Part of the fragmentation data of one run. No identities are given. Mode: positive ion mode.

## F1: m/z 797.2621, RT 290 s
|m/z|I|
|:-:|:-:|
|361.1169|100.00|
|251.0801|92.04|
|471.1536|25.32|
|273.0643|21.46|
|362.1201|17.86|
|155.0702|11.41|
|163.0277|9.45|
|252.0833|8.51|
|317.0906|6.68|
|472.1574|5.94|
|255.0536|5.56|
|291.0750|4.88|
|217.1070|4.03|
|577.2170|4.00|
|173.0809|3.07|
|274.0678|3.02|
|87.0447|2.83|
|433.2081|2.60|

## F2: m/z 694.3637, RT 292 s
|m/z|I|
|:-:|:-:|
|155.0703|100.00|
|649.3064|63.67|
|217.1071|34.18|
|173.0808|22.92|
|111.0444|13.55|
|694.3640|10.28|
|650.3093|9.01|
|605.2803|6.07|
|83.0497|5.03|
|433.2068|4.07|
|389.1818|3.95|
|127.0756|3.41|
|199.0963|3.41|
|156.0734|2.63|
|261.1337|2.53|
|129.0544|2.52|
|651.3176|2.08|
|218.1102|1.81|

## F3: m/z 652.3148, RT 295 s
|m/z|I|
|:-:|:-:|
|155.0702|100.00|
|156.0736|46.51|
|217.1069|21.85|
|111.0443|21.01|
|173.0808|20.75|
|157.0751|20.43|
|218.1103|14.04|
|174.0841|10.65|
|83.0497|10.26|
|219.1120|8.73|
|652.3146|8.62|
|112.0476|7.01|
|127.0754|5.63|
|175.0859|5.44|
|607.2861|3.71|
|129.0547|3.35|
|158.0779|2.99|
|113.0599|2.87|

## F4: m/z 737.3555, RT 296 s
|m/z|I|
|:-:|:-:|
|155.0701|100.00|
|173.0807|28.74|
|217.1068|27.03|
|111.0443|16.24|
|156.0735|9.48|
|83.0496|7.70|
|89.0601|5.41|
|127.0754|5.05|
|129.0546|5.04|
|261.1329|5.00|
|433.2063|4.91|
|389.1800|4.34|
|737.3587|3.45|
|671.2877|3.44|
|218.1102|3.25|
|199.0962|3.06|
|137.0597|2.75|
|88.0762|2.69|

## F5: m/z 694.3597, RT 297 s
|m/z|I|
|:-:|:-:|
|155.0702|100.00|
|217.1069|26.42|
|173.0808|25.42|
|649.3058|19.45|
|111.0443|16.65|
|156.0735|13.26|
|83.0497|7.15|
|261.1329|5.67|
|218.1102|4.70|
|650.3095|4.22|
|127.0754|4.21|
|433.2063|3.60|
|389.1801|3.43|
|129.0547|3.30|
|605.2803|3.21|
|174.0840|3.01|
|199.0962|2.82|
|101.0600|2.04|

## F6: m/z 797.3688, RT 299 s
|m/z|I|
|:-:|:-:|
|155.0702|100.00|
|259.1075|49.46|
|217.1069|22.46|
|173.0808|22.00|
|111.0443|21.63|
|193.0971|16.78|
|231.1125|15.56|
|303.1336|14.59|
|149.0709|12.90|
|365.1702|9.78|
|797.3697|9.77|
|260.1106|8.33|
|156.0736|8.02|
|241.0970|7.68|
|83.0497|7.27|
|213.1021|7.12|
|475.2069|7.11|
|129.0546|5.76|

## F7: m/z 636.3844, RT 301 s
|m/z|I|
|:-:|:-:|
|103.0757|100.00|
|147.1015|26.51|
|147.0471|13.76|
|155.0723|10.71|
|89.0602|7.81|
|191.0734|6.57|
|173.0833|6.00|
|251.1123|5.35|
|104.0791|5.11|
|207.0871|4.63|
|95.0173|4.46|
|87.0446|4.29|
|133.0877|4.14|
|181.0714|4.05|
|111.0444|4.03|
|115.0769|3.93|
|217.1067|3.69|
|159.1016|3.37|

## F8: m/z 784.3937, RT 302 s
|m/z|I|
|:-:|:-:|
|155.0702|100.00|
|217.1069|27.86|
|173.0808|27.78|
|693.3313|14.86|
|111.0443|14.10|
|261.1331|10.42|
|433.2073|10.41|
|101.0612|9.50|
|156.0736|9.44|
|649.3055|7.71|
|389.1805|6.40|
|694.3361|5.40|
|83.0498|4.81|
|129.0547|4.63|
|218.1106|4.13|
|605.2791|3.97|
|434.2101|3.94|
|477.2329|3.72|

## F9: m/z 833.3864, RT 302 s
|m/z|I|
|:-:|:-:|
|155.0702|100.00|
|833.3765|48.02|
|111.0443|43.43|
|173.0808|39.79|
|217.1069|34.06|
|129.0547|17.38|
|229.1068|11.47|
|433.2062|9.11|
|83.0497|8.76|
|156.0736|8.25|
|101.0600|7.32|
|389.1800|5.98|
|147.0655|4.97|
|147.0802|3.98|
|218.1106|3.81|
|174.0839|3.74|
|175.0746|3.67|
|261.1316|3.57|

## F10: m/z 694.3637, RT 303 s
|m/z|I|
|:-:|:-:|
|155.0702|100.00|
|649.3058|41.04|
|217.1069|32.84|
|173.0808|25.93|
|111.0443|16.77|
|694.3636|14.03|
|650.3099|12.10|
|156.0736|10.41|
|83.0497|6.15|
|103.0757|5.40|
|129.0548|5.34|
|605.2781|5.09|
|433.2061|4.49|
|389.1802|4.38|
|127.0757|4.16|
|677.2978|4.10|
|261.1325|3.83|
|89.0602|3.59|

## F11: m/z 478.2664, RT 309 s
|m/z|I|
|:-:|:-:|
|155.0702|100.00|
|433.2065|45.90|
|173.0808|28.05|
|217.1069|27.03|
|245.1019|21.08|
|111.0444|17.60|
|389.1802|10.61|
|156.0737|10.50|
|113.0601|7.26|
|129.0564|6.88|
|478.2663|6.36|
|89.0603|6.26|
|149.0729|6.08|
|103.0758|6.06|
|83.0505|5.76|
|261.1334|5.20|
|123.0933|5.02|
|199.0963|4.86|

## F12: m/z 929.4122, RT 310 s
|m/z|I|
|:-:|:-:|
|155.0701|100.00|
|219.0762|43.12|
|217.1068|34.35|
|173.0808|28.59|
|111.0443|20.15|
|433.2063|13.50|
|156.0735|8.70|
|83.0496|6.98|
|261.1329|6.77|
|281.1128|5.20|
|127.0754|5.15|
|389.1801|5.10|
|649.3056|5.02|
|220.0795|4.88|
|263.1023|4.15|
|129.0546|4.13|
|218.1102|4.06|
|107.0705|3.98|

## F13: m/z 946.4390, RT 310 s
|m/z|I|
|:-:|:-:|
|155.0702|100.00|
|219.0763|43.68|
|217.1069|38.01|
|173.0808|29.25|
|111.0443|18.30|
|433.2065|16.94|
|261.1330|8.37|
|156.0735|8.31|
|649.3057|6.81|
|281.1129|6.62|
|83.0497|5.58|
|389.1802|5.44|
|220.0796|5.35|
|107.0706|4.43|
|263.1023|4.39|
|435.1741|4.31|
|127.0754|4.09|
|129.0547|4.03|

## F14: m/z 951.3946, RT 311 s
|m/z|I|
|:-:|:-:|
|951.3937|100.00|
|155.0725|2.29|
|907.4016|1.73|
|219.0774|1.33|
|908.4232|1.00|
|149.0727|0.97|
|777.3664|0.91|
|217.1100|0.82|
|151.0360|0.79|
|173.0830|0.78|
|111.0455|0.68|
|233.0955|0.67|
|156.0758|0.66|
|477.1801|0.59|
|261.0727|0.50|

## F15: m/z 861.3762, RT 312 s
|m/z|I|
|:-:|:-:|
|155.0701|100.00|
|219.0762|48.51|
|217.1068|40.75|
|259.1074|39.18|
|149.0709|38.31|
|193.0970|31.49|
|173.0808|29.93|
|365.1702|25.98|
|111.0443|24.84|
|433.2061|16.10|
|323.1132|10.23|
|175.0865|9.59|
|261.1331|8.50|
|213.1019|8.49|
|156.0736|8.18|
|175.0503|7.70|
|107.0705|7.67|
|303.1335|7.64|

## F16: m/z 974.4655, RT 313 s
|m/z|I|
|:-:|:-:|
|155.0702|100.00|
|219.0763|48.68|
|217.1069|46.44|
|173.0808|33.03|
|433.2066|27.10|
|111.0444|18.44|
|649.3055|11.68|
|261.1328|10.52|
|281.1132|9.64|
|156.0757|9.26|
|389.1796|7.91|
|929.4132|7.34|
|83.0498|6.81|
|435.1841|6.76|
|434.2083|5.46|
|220.0799|5.10|
|129.0546|4.94|
|263.1024|4.58|

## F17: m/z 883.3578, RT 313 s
|m/z|I|
|:-:|:-:|
|883.3574|100.00|
|155.0703|16.14|
|217.1069|6.68|
|173.0808|5.21|
|219.0763|3.15|
|433.2058|2.78|
|111.0443|2.64|
|389.1794|1.94|
|735.2874|1.91|
|149.0711|1.72|
|709.3123|1.55|
|561.2619|1.22|
|261.1365|1.03|
|717.2986|0.91|
|156.0759|0.91|
|245.1056|0.86|
|839.3845|0.75|
|405.1696|0.74|

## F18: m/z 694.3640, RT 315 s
|m/z|I|
|:-:|:-:|
|155.0702|100.00|
|649.3059|48.51|
|217.1068|35.11|
|173.0807|32.52|
|111.0456|16.92|
|694.3635|14.86|
|650.3094|13.98|
|156.0737|9.86|
|605.2793|7.83|
|103.0757|6.45|
|83.0505|5.84|
|389.1800|5.80|
|129.0547|5.18|
|433.2053|5.15|
|261.1330|4.35|
|127.0755|4.22|
|218.1139|3.96|
|199.0995|3.45|

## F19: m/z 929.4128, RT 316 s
|m/z|I|
|:-:|:-:|
|155.0702|100.00|
|219.0762|44.75|
|217.1069|37.96|
|173.0808|27.93|
|111.0443|18.74|
|433.2066|17.40|
|156.0736|9.72|
|261.1329|7.94|
|649.3064|7.05|
|83.0497|6.76|
|281.1128|6.70|
|389.1808|6.37|
|129.0547|5.48|
|220.0795|5.34|
|325.1389|4.90|
|434.2095|4.73|
|435.1741|4.71|
|263.1022|4.32|

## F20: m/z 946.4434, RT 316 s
|m/z|I|
|:-:|:-:|
|155.0702|100.00|
|219.0764|40.45|
|217.1070|40.16|
|173.0809|28.83|
|433.2070|20.31|
|111.0444|17.09|
|261.1332|8.87|
|156.0736|8.77|
|649.3065|8.08|
|281.1129|7.49|
|389.1803|6.40|
|83.0497|6.02|
|929.4118|5.48|
|129.0548|5.26|
|149.0709|5.05|
|259.1074|5.01|
|220.0796|4.92|
|435.1844|4.53|

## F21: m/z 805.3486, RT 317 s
|m/z|I|
|:-:|:-:|
|219.0763|100.00|
|217.1069|72.95|
|155.0702|64.50|
|233.0920|60.55|
|173.0808|42.75|
|111.0444|27.12|
|281.1127|24.71|
|339.1548|24.52|
|107.0707|22.38|
|193.0972|17.11|
|149.0709|16.92|
|175.0502|14.55|
|365.1707|13.62|
|189.1021|13.38|
|89.0611|13.17|
|467.2028|10.91|
|259.1076|10.59|
|277.1228|10.20|

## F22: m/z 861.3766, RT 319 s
|m/z|I|
|:-:|:-:|
|155.0702|100.00|
|219.0763|47.09|
|217.1069|41.46|
|149.0709|39.58|
|259.1075|37.40|
|193.0972|32.10|
|365.1702|28.56|
|173.0809|28.08|
|111.0443|22.84|
|433.2065|18.54|
|323.1133|12.94|
|175.0866|10.44|
|213.1021|10.35|
|156.0738|9.06|
|261.1331|8.54|
|175.0502|7.46|
|260.1110|7.22|
|107.0719|6.93|

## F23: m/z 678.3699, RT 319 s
|m/z|I|
|:-:|:-:|
|155.0702|100.00|
|633.3113|68.07|
|173.0808|61.82|
|217.1069|43.58|
|111.0444|28.34|
|678.3719|23.57|
|634.3153|16.52|
|129.0548|13.94|
|103.0757|13.13|
|149.0729|11.27|
|433.2065|10.41|
|389.1806|10.25|
|89.0612|8.68|
|156.0737|8.40|
|101.0600|7.05|
|193.1002|6.87|
|219.0800|6.03|
|561.2575|5.91|

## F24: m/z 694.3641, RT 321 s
|m/z|I|
|:-:|:-:|
|155.0703|100.00|
|649.3063|40.53|
|173.0808|36.52|
|217.1069|35.01|
|111.0444|21.11|
|650.3088|12.83|
|123.0821|11.99|
|103.0758|11.00|
|694.3625|10.88|
|156.0758|9.12|
|192.0767|8.69|
|129.0546|8.13|
|389.1802|6.22|
|314.1505|5.93|
|633.3103|5.76|
|605.2823|5.65|
|433.2066|5.46|
|261.1332|5.38|

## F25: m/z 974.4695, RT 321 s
|m/z|I|
|:-:|:-:|
|155.0702|100.00|
|219.0763|46.31|
|217.1069|43.21|
|173.0808|32.01|
|433.2064|23.77|
|111.0443|17.49|
|649.3057|11.90|
|261.1330|10.00|
|281.1128|9.72|
|156.0735|7.53|
|389.1803|7.16|
|435.1734|6.41|
|325.1389|6.29|
|434.2097|5.52|
|107.0706|5.46|
|220.0794|5.45|
|83.0496|5.17|
|929.4124|4.87|

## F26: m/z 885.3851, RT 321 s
|m/z|I|
|:-:|:-:|
|155.0702|100.00|
|219.0763|46.53|
|217.1069|31.67|
|173.0808|31.64|
|111.0443|18.02|
|389.1804|10.55|
|433.2067|10.27|
|156.0735|9.03|
|261.1329|8.01|
|83.0497|7.42|
|281.1129|6.35|
|325.1391|6.08|
|435.1747|5.48|
|149.0710|5.43|
|220.0797|5.24|
|127.0755|5.18|
|263.1025|5.04|
|129.0547|4.73|

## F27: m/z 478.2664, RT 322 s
|m/z|I|
|:-:|:-:|
|155.0702|100.00|
|433.2066|51.66|
|327.2318|46.51|
|355.2273|37.35|
|217.1069|30.42|
|101.0601|29.17|
|173.0833|28.56|
|445.2578|22.19|
|127.0754|21.30|
|123.0809|20.69|
|111.0456|18.44|
|149.0710|17.90|
|113.0600|17.33|
|337.2165|17.02|
|123.0932|16.64|
|89.0611|15.99|
|103.0769|15.61|
|115.0756|14.11|

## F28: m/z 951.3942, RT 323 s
|m/z|I|
|:-:|:-:|
|951.3936|100.00|
|907.4130|1.59|
|155.0723|1.40|
|908.4091|1.38|
|219.0802|0.69|
|473.2088|0.66|
|486.1917|0.64|
|543.2526|0.61|
|217.1099|0.60|
|759.3549|0.59|
|777.3676|0.58|

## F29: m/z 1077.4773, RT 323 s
|m/z|I|
|:-:|:-:|
|155.0701|100.00|
|219.0762|31.54|
|149.0709|30.74|
|259.1074|30.44|
|217.1069|30.27|
|173.0808|26.61|
|193.0971|24.72|
|111.0443|22.90|
|365.1702|16.33|
|213.1020|9.93|
|433.2064|9.47|
|175.0867|7.62|
|175.0502|7.48|
|156.0735|7.45|
|83.0497|6.38|
|231.1127|6.30|
|323.1133|6.26|
|261.1331|6.14|

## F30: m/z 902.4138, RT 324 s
|m/z|I|
|:-:|:-:|
|155.0702|100.00|
|219.0763|46.66|
|217.1069|38.16|
|173.0808|30.35|
|433.2061|14.84|
|111.0443|14.75|
|389.1806|12.48|
|261.1331|10.73|
|156.0736|8.18|
|281.1124|7.12|
|605.2799|6.52|
|435.1757|6.20|
|325.1399|6.06|
|220.0795|5.47|
|885.3864|5.19|
|83.0497|5.15|
|218.1103|4.82|
|129.0547|4.79|

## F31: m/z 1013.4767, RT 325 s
|m/z|I|
|:-:|:-:|
|155.0702|100.00|
|259.1075|41.43|
|173.0808|22.12|
|111.0443|20.83|
|217.1070|19.13|
|193.0971|15.04|
|231.1126|14.53|
|303.1336|12.54|
|361.1165|12.13|
|251.0799|10.52|
|149.0709|10.06|
|83.0497|8.23|
|241.0968|8.17|
|156.0736|7.71|
|213.1021|7.20|
|260.1106|6.29|
|175.0503|6.09|
|475.2063|5.95|

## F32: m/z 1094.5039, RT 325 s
|m/z|I|
|:-:|:-:|
|155.0702|100.00|
|259.1076|38.92|
|219.0763|32.81|
|217.1068|31.20|
|149.0709|31.18|
|173.0808|28.66|
|193.0972|23.85|
|111.0444|19.17|
|365.1706|17.44|
|433.2069|10.22|
|156.0759|9.71|
|213.1057|9.54|
|303.1338|7.63|
|231.1163|6.85|
|175.0528|6.82|
|175.0872|6.70|
|261.1336|6.56|
|241.0967|6.53|

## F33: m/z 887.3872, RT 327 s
|m/z|I|
|:-:|:-:|
|887.3877|100.00|
|155.0723|1.54|

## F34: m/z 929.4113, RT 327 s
|m/z|I|
|:-:|:-:|
|155.0701|100.00|
|219.0762|44.34|
|217.1069|35.74|
|173.0808|28.69|
|111.0443|19.69|
|433.2065|16.42|
|156.0735|10.13|
|261.1330|7.62|
|83.0497|6.99|
|281.1128|6.63|
|220.0795|6.11|
|649.3060|6.03|
|325.1389|5.93|
|389.1803|5.40|
|435.1737|5.19|
|107.0706|4.68|
|218.1102|4.55|
|263.1024|4.51|

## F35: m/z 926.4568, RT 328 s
|m/z|I|
|:-:|:-:|
|155.0701|100.00|
|173.0808|24.15|
|217.1069|23.23|
|111.0443|14.38|
|156.0735|10.14|
|865.4052|6.19|
|433.2067|6.18|
|83.0497|5.91|
|909.4317|5.46|
|389.1803|5.20|
|866.4087|4.51|
|261.1330|4.49|
|129.0547|4.24|
|127.0754|4.04|
|910.4348|3.32|
|199.0964|2.96|
|218.1103|2.87|
|174.0840|2.14|

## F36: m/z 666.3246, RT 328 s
|m/z|I|
|:-:|:-:|
|155.0702|100.00|
|649.3059|40.99|
|217.1068|33.15|
|173.0808|27.27|
|650.3099|15.99|
|111.0443|14.07|
|156.0735|8.83|
|83.0497|6.05|
|433.2074|5.05|
|605.2803|4.99|
|129.0547|4.54|
|218.1102|4.20|
|389.1804|3.94|
|127.0754|3.74|
|199.0961|3.26|
|101.0601|3.05|
|261.1326|3.02|
|651.3127|2.67|

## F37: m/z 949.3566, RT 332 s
|m/z|I|
|:-:|:-:|
|251.0799|100.00|
|361.1167|38.45|
|273.0642|38.18|
|155.0701|30.71|
|949.3581|29.05|
|163.0277|24.58|
|291.0752|11.75|
|252.0832|10.77|
|255.0536|9.64|
|173.0812|8.01|
|181.0382|7.88|
|217.1070|7.62|
|317.0907|5.37|
|362.1220|5.12|
|274.0688|4.86|
|207.0547|4.06|
|471.1513|3.81|
|111.0442|3.78|

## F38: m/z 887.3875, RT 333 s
|m/z|I|
|:-:|:-:|
|887.3875|100.00|
|155.0721|0.97|

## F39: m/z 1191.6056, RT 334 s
|m/z|I|
|:-:|:-:|
|155.0702|100.00|
|217.1069|26.07|
|123.0806|24.38|
|173.0808|21.74|
|865.4053|16.97|
|271.1437|13.78|
|111.0443|13.70|
|149.0709|11.51|
|866.4088|7.84|
|433.2064|7.29|
|156.0735|7.01|
|327.2062|6.70|
|83.0497|6.26|
|389.1803|5.51|
|129.0546|4.01|
|127.0753|3.93|
|199.0964|3.16|
|821.3776|2.80|

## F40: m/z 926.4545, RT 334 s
|m/z|I|
|:-:|:-:|
|155.0701|100.00|
|173.0807|28.15|
|217.1068|26.10|
|111.0443|18.30|
|156.0735|8.13|
|433.2065|8.05|
|83.0497|6.63|
|909.4305|6.26|
|261.1330|5.94|
|389.1801|5.36|
|129.0547|4.98|
|127.0754|4.19|
|199.0964|3.67|
|401.1800|3.60|
|910.4344|3.34|
|865.4033|3.02|
|83.0861|2.64|
|218.1102|2.36|

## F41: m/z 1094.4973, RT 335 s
|m/z|I|
|:-:|:-:|
|155.0702|100.00|
|219.0763|34.47|
|259.1075|33.01|
|149.0709|29.79|
|217.1069|29.61|
|173.0808|24.05|
|193.0971|23.83|
|111.0443|21.13|
|365.1702|16.55|
|433.2065|8.21|
|175.0867|8.03|
|156.0758|7.96|
|241.0969|7.42|
|231.1125|7.26|
|303.1333|7.23|
|83.0497|6.51|
|175.0502|5.54|
|213.1021|5.32|

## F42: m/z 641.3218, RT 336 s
|m/z|I|
|:-:|:-:|
|123.0805|100.00|
|271.1437|78.27|
|149.0708|48.85|
|327.2062|35.25|
|272.1469|15.77|
|149.0595|14.43|
|124.0838|9.47|
|328.2094|8.22|
|150.0742|3.90|
|105.0338|1.48|
|121.0649|1.44|
|155.0701|1.37|
|150.0629|1.19|
|95.0858|1.11|

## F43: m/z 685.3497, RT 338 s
|m/z|I|
|:-:|:-:|
|123.0806|100.00|
|149.0597|93.75|
|271.1438|73.54|
|149.0711|44.34|
|327.2064|36.72|
|272.1471|13.34|
|328.2097|9.42|
|150.0631|9.18|
|124.0839|8.45|
|105.0338|5.75|
|150.0745|3.70|
|103.0757|3.26|
|155.0702|2.37|
|270.3152|1.78|
|447.3466|1.48|
|121.0653|1.22|
|121.0755|1.15|
|95.0862|1.02|

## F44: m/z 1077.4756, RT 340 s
|m/z|I|
|:-:|:-:|
|155.0701|100.00|
|259.1073|35.08|
|219.0761|34.38|
|217.1068|32.10|
|149.0708|31.93|
|173.0807|26.78|
|193.0970|25.05|
|111.0442|23.71|
|365.1701|18.33|
|433.2062|11.42|
|213.1019|8.55|
|323.1134|8.40|
|156.0734|7.83|
|231.1124|7.82|
|175.0501|7.71|
|175.0866|7.45|
|241.0966|6.76|
|303.1332|6.72|

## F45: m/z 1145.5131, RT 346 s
|m/z|I|
|:-:|:-:|
|155.0701|100.00|
|219.0761|38.04|
|217.1068|29.91|
|173.0807|25.68|
|111.0442|18.79|
|433.2063|10.99|
|156.0735|8.14|
|83.0496|6.87|
|261.1328|6.02|
|325.1388|5.22|
|389.1801|4.90|
|281.1128|4.41|
|220.0794|4.38|
|127.0754|4.35|
|129.0546|4.14|
|649.3061|4.06|
|435.1742|3.78|
|263.1022|3.60|

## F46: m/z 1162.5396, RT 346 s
|m/z|I|
|:-:|:-:|
|155.0701|100.00|
|219.0761|39.38|
|217.1068|31.86|
|173.0807|25.68|
|111.0442|18.74|
|433.2063|13.45|
|156.0734|7.86|
|261.1328|7.24|
|83.0496|6.29|
|649.3058|6.19|
|325.1389|5.26|
|281.1126|5.21|
|389.1800|4.89|
|435.1748|4.47|
|220.0794|4.40|
|127.0754|4.36|
|129.0546|4.04|
|199.0963|3.70|

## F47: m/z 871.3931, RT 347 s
|m/z|I|
|:-:|:-:|
|871.3926|100.00|
|155.0701|12.43|
|217.1071|4.17|
|173.0807|3.98|
|149.0709|3.38|
|111.0444|3.17|
|103.0757|3.09|
|156.0737|1.74|
|433.2066|1.60|
|219.0765|1.32|
|89.0601|1.14|
|83.0497|1.13|
|397.2105|1.12|
|147.1019|1.08|
|259.1079|1.07|
|193.0972|1.04|
|123.0933|0.92|
|389.1807|0.91|

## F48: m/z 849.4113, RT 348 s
|m/z|I|
|:-:|:-:|
|155.0701|100.00|
|173.0807|45.56|
|217.1068|29.59|
|111.0443|22.38|
|389.1801|12.25|
|129.0546|10.16|
|156.0735|8.94|
|83.0497|7.61|
|433.2063|6.05|
|849.4097|5.27|
|101.0600|5.03|
|227.1275|4.67|
|127.0754|4.17|
|345.1539|4.15|
|174.0841|4.11|
|218.1101|3.05|
|199.0964|2.97|
|183.1015|2.72|

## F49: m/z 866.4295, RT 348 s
|m/z|I|
|:-:|:-:|
|155.0701|100.00|
|173.0807|33.67|
|217.1068|24.55|
|111.0442|22.28|
|156.0735|10.81|
|83.0496|7.38|
|849.4105|6.74|
|389.1800|6.65|
|129.0546|6.63|
|433.2065|4.77|
|127.0754|4.32|
|850.4133|3.82|
|174.0840|3.65|
|101.0600|3.60|
|218.1102|3.37|
|199.0962|2.88|
|227.1274|2.45|
|345.1540|2.27|

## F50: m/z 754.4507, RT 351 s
|m/z|I|
|:-:|:-:|
|397.2119|100.00|
|103.0757|64.36|
|89.0602|30.42|
|398.2151|27.78|
|147.1015|24.48|
|155.0702|24.41|
|133.0860|23.86|
|219.0763|21.67|
|385.2429|14.76|
|217.1070|10.59|
|173.0808|9.36|
|177.1121|6.94|
|123.0807|6.02|
|441.2382|5.66|
|111.0442|5.50|
|433.2057|4.90|
|104.0790|3.45|
|87.0445|3.28|

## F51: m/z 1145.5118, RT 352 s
|m/z|I|
|:-:|:-:|
|155.0702|100.00|
|219.0763|36.30|
|217.1069|29.98|
|173.0809|25.51|
|111.0443|18.13|
|433.2068|11.69|
|156.0736|9.17|
|83.0497|6.54|
|261.1331|6.21|
|325.1389|5.34|
|389.1802|5.00|
|649.3063|4.99|
|129.0547|4.83|
|127.0755|4.50|
|281.1129|4.47|
|435.1742|3.99|
|220.0797|3.97|
|263.1027|3.54|

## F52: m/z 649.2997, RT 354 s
|m/z|I|
|:-:|:-:|
|155.0702|100.00|
|217.1069|30.44|
|173.0808|24.35|
|111.0443|15.31|
|649.3062|14.06|
|103.0757|9.81|
|156.0736|9.66|
|83.0497|6.89|
|397.2118|5.22|
|129.0547|4.87|
|127.0755|4.36|
|218.1104|4.04|
|389.1804|3.63|
|605.2803|3.49|
|89.0602|3.46|
|433.2063|3.12|
|199.0965|2.91|
|101.0601|2.44|

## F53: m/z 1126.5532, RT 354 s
|m/z|I|
|:-:|:-:|
|155.0702|100.00|
|173.0808|21.79|
|217.1069|19.56|
|111.0443|15.76|
|156.0736|10.04|
|83.0497|6.90|
|127.0754|4.61|
|129.0547|4.57|
|433.2066|4.53|
|389.1805|4.12|
|261.1330|3.36|
|199.0963|3.35|
|1081.5045|2.66|
|218.1102|2.57|
|174.0841|2.14|
|113.0599|2.07|
|137.0597|2.02|
|101.0601|1.92|

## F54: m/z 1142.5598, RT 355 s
|m/z|I|
|:-:|:-:|
|155.0702|100.00|
|173.0808|23.34|
|217.1069|21.01|
|111.0443|15.06|
|156.0736|7.87|
|83.0497|7.01|
|433.2064|5.27|
|129.0547|4.70|
|389.1802|4.52|
|261.1331|4.24|
|127.0755|4.24|
|199.0962|3.07|
|218.1102|2.15|
|649.3043|1.97|
|137.0598|1.93|
|101.0601|1.92|
|113.0599|1.91|
|83.0861|1.61|

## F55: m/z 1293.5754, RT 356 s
|m/z|I|
|:-:|:-:|
|155.0702|100.00|
|219.0763|29.69|
|259.1075|29.49|
|217.1069|28.56|
|149.0709|25.49|
|173.0809|24.22|
|111.0443|22.79|
|193.0971|21.41|
|365.1704|16.41|
|433.2066|8.44|
|303.1337|8.22|
|241.0968|7.71|
|83.0497|7.50|
|156.0736|7.18|
|231.1125|7.15|
|175.0870|6.42|
|213.1021|5.41|
|261.1331|5.27|

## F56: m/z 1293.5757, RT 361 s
|m/z|I|
|:-:|:-:|
|155.0702|100.00|
|217.1069|33.33|
|259.1076|33.30|
|219.0763|31.79|
|149.0709|27.61|
|173.0808|26.32|
|193.0971|21.80|
|111.0443|20.68|
|365.1702|16.10|
|433.2066|9.62|
|323.1137|8.22|
|213.1021|7.48|
|231.1125|7.35|
|156.0736|7.19|
|303.1339|7.09|
|83.0497|7.04|
|175.0504|6.85|
|175.0868|6.85|

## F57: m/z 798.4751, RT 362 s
|m/z|I|
|:-:|:-:|
|397.2119|100.00|
|103.0757|92.09|
|89.0602|50.68|
|133.0859|43.36|
|147.1015|38.31|
|398.2151|28.32|
|429.2690|22.29|
|219.0762|21.08|
|177.1120|14.18|
|123.0805|11.66|
|441.2380|7.59|
|155.0701|6.67|
|87.0445|4.59|
|104.0790|4.57|
|430.2722|4.50|
|341.1495|3.58|
|148.1048|2.85|
|173.0807|2.80|

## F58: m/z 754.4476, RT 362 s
|m/z|I|
|:-:|:-:|
|103.0757|100.00|
|397.2117|96.39|
|155.0701|77.73|
|89.0602|53.96|
|133.0859|42.77|
|147.1014|38.82|
|219.0761|34.50|
|385.2427|32.08|
|398.2149|27.66|
|173.0807|22.08|
|111.0442|18.48|
|217.1068|18.42|
|149.0708|17.47|
|177.1120|13.61|
|123.0805|11.43|
|193.0970|7.73|
|386.2460|6.59|
|83.0496|6.29|

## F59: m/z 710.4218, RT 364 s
|m/z|I|
|:-:|:-:|
|103.0757|100.00|
|397.2118|90.19|
|89.0602|52.54|
|341.2165|45.19|
|133.0859|42.14|
|147.1014|41.14|
|398.2150|26.88|
|219.0761|21.80|
|177.1120|12.47|
|123.0806|11.56|
|155.0701|8.78|
|342.2200|8.31|
|104.0789|6.02|
|441.2376|5.39|
|341.1560|4.07|
|173.0808|3.38|
|148.1048|3.17|
|220.0797|2.93|

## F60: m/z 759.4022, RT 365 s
|m/z|I|
|:-:|:-:|
|759.4028|100.00|
|155.0701|42.60|
|173.0807|16.21|
|407.2248|15.34|
|581.2677|14.97|
|217.1068|14.00|
|111.0443|13.70|
|103.0757|11.92|
|389.2202|5.21|
|129.0546|4.81|
|582.2718|4.78|
|156.0734|3.96|
|361.1164|3.95|
|251.0795|3.92|
|433.2064|3.90|
|83.0496|3.88|
|89.0602|3.23|
|408.2278|3.10|

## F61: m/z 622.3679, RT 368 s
|m/z|I|
|:-:|:-:|
|253.1642|100.00|
|103.0757|86.47|
|397.2118|60.01|
|89.0602|37.26|
|147.1014|31.57|
|133.0859|29.79|
|398.2148|18.47|
|254.1677|13.06|
|219.0761|12.99|
|123.0805|10.99|
|155.0701|10.41|
|177.1119|7.99|
|285.0094|6.04|
|129.0910|4.32|
|104.0789|4.31|
|217.1067|4.19|
|209.1381|3.29|
|173.0810|3.07|

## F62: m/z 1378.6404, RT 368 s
|m/z|I|
|:-:|:-:|
|155.0701|100.00|
|219.0762|35.08|
|217.1068|30.13|
|173.0807|25.88|
|111.0443|16.60|
|433.2064|10.22|
|156.0735|6.80|
|83.0496|6.76|
|261.1329|6.68|
|389.1800|4.91|
|325.1388|4.75|
|435.1754|4.26|
|129.0546|4.24|
|649.3052|4.17|
|127.0754|4.11|
|281.1127|3.99|
|220.0795|3.72|
|199.0964|3.38|

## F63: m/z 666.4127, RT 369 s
|m/z|I|
|:-:|:-:|
|155.0701|100.00|
|103.0757|80.62|
|397.2117|63.53|
|297.1903|58.94|
|89.0602|42.72|
|133.0859|32.81|
|217.1068|29.44|
|173.0807|26.27|
|147.1014|25.07|
|649.3048|24.26|
|398.2150|18.36|
|219.0762|17.38|
|111.0443|16.93|
|650.3084|10.61|
|123.0806|10.26|
|298.1938|9.99|
|177.1120|9.52|
|156.0735|8.89|

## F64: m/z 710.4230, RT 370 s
|m/z|I|
|:-:|:-:|
|103.0757|100.00|
|397.2117|91.26|
|89.0602|55.18|
|155.0701|49.71|
|341.2166|48.75|
|133.0859|44.17|
|147.1014|42.87|
|219.0762|26.03|
|398.2151|25.56|
|173.0807|15.32|
|217.1069|14.70|
|177.1120|12.72|
|111.0442|12.42|
|123.0806|10.91|
|342.2202|7.88|
|104.0790|6.27|
|83.0497|5.32|
|113.0599|4.91|

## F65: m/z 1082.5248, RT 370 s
|m/z|I|
|:-:|:-:|
|155.0702|100.00|
|173.0808|27.22|
|217.1069|22.88|
|111.0443|18.69|
|156.0735|11.13|
|83.0497|7.20|
|129.0547|6.39|
|389.1805|5.23|
|127.0755|4.23|
|433.2069|4.18|
|101.0601|3.34|
|218.1104|2.96|
|199.0963|2.85|
|174.0841|2.68|
|113.0599|2.33|
|261.1325|2.08|
|345.1539|2.04|
|227.1276|1.70|

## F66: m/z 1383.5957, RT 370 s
|m/z|I|
|:-:|:-:|
|155.0702|100.00|
|1383.5907|79.44|
|251.0800|34.81|
|217.1101|21.50|
|173.0830|20.56|
|111.0454|14.93|
|163.0302|13.54|
|273.0685|8.14|
|156.0753|6.07|
|361.1228|5.65|
|252.0857|5.15|
|397.2166|4.65|
|103.0764|4.57|
|582.4531|4.18|
|193.0996|4.06|
|835.0630|3.97|
|1001.0990|3.82|
|104.8743|3.80|

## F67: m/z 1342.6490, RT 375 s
|m/z|I|
|:-:|:-:|
|155.0702|100.00|
|173.0807|21.01|
|217.1069|18.80|
|111.0443|16.26|
|156.0735|8.88|
|83.0497|6.91|
|127.0754|4.97|
|129.0547|4.55|
|433.2072|3.82|
|389.1808|3.71|
|261.1326|3.29|
|199.0961|3.13|
|113.0599|2.53|
|101.0600|2.08|
|218.1100|1.87|
|137.0596|1.72|
|174.0868|1.61|
|649.3110|1.38|

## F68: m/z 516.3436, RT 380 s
|m/z|I|
|:-:|:-:|
|193.0607|100.00|
|315.1335|89.26|
|123.0806|78.81|
|371.1962|31.98|
|316.1368|20.51|
|83.0861|20.26|
|453.2742|17.18|
|194.0641|11.65|
|175.0501|9.90|
|372.1995|9.42|
|124.0839|7.63|
|454.2775|6.99|
|297.1228|6.78|
|103.0757|5.83|
|89.0601|3.16|
|317.1394|2.05|
|285.0094|2.04|
|447.3461|1.97|

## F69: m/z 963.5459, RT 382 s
|m/z|I|
|:-:|:-:|
|493.2668|100.00|
|393.1780|48.75|
|494.2700|32.08|
|349.1882|14.31|
|394.1812|11.49|
|350.1914|3.07|
|495.2725|2.66|
|155.0701|2.42|
|375.1677|1.49|

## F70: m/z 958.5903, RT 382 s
|m/z|I|
|:-:|:-:|
|193.0606|100.00|
|315.1335|96.92|
|123.0805|68.95|
|453.2743|56.01|
|371.1962|52.73|
|83.0861|19.19|
|454.2775|17.93|
|316.1367|17.81|
|372.1994|12.77|
|194.0640|9.36|
|175.0500|7.07|
|297.1228|6.97|
|124.0838|5.44|
|155.0701|2.16|
|447.3463|2.15|
|103.0756|2.00|
|455.2805|1.54|
|298.1263|1.21|

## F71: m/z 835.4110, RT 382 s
|m/z|I|
|:-:|:-:|
|493.2669|100.00|
|393.1780|57.03|
|494.2700|32.64|
|349.1882|17.31|
|394.1812|13.64|
|155.0701|7.40|
|350.1914|4.02|
|103.0757|3.92|
|495.2727|3.08|
|173.0806|1.93|
|217.1066|1.77|
|111.0443|1.75|
|193.0606|1.72|
|375.1678|1.56|
|123.0805|1.46|
|315.1336|1.40|
|127.0753|1.15|
|395.1837|1.09|

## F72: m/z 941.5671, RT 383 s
|m/z|I|
|:-:|:-:|
|193.0607|100.00|
|315.1335|82.67|
|123.0806|80.52|
|371.1961|34.81|
|453.2744|24.89|
|83.0861|17.85|
|316.1368|15.42|
|175.0501|11.39|
|155.0702|10.35|
|194.0641|9.42|
|372.1995|7.74|
|454.2778|6.98|
|124.0839|6.27|
|297.1230|5.26|
|103.0756|4.82|
|217.1070|2.96|
|111.0444|2.71|
|173.0809|2.60|

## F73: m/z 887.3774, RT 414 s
|m/z|I|
|:-:|:-:|
|887.3875|100.00|
|155.0702|55.96|
|103.0757|39.82|
|217.1071|14.10|
|173.0810|13.38|
|111.0443|10.68|
|359.0283|10.18|
|147.1016|8.13|
|89.0602|7.32|
|83.0497|4.89|
|156.0759|4.55|
|101.0602|3.82|
|91.0580|3.65|
|129.0548|3.46|
|133.0860|3.45|
|389.1783|3.39|
|433.2150|3.34|
|208.1050|3.33|

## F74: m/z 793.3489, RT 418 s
|m/z|I|
|:-:|:-:|
|793.3506|100.00|
|393.1779|53.76|
|423.1619|42.46|
|155.0701|25.98|
|103.0757|17.55|
|349.1880|17.24|
|394.1813|13.88|
|111.0442|10.05|
|424.1643|9.80|
|173.0807|9.49|
|217.1069|8.04|
|89.0602|6.30|
|350.1923|4.01|
|367.1348|3.63|
|147.1015|3.40|
|133.0860|3.03|
|129.0547|2.85|
|395.1670|2.73|

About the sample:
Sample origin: Homo sapiens
Mass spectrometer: Q Exactive
Study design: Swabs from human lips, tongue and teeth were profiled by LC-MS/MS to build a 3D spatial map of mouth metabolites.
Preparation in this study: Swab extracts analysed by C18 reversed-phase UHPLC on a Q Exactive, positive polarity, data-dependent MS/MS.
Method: C18 RP-UHPLC, Q Exactive, positive mode
Material: mouth swab
Project: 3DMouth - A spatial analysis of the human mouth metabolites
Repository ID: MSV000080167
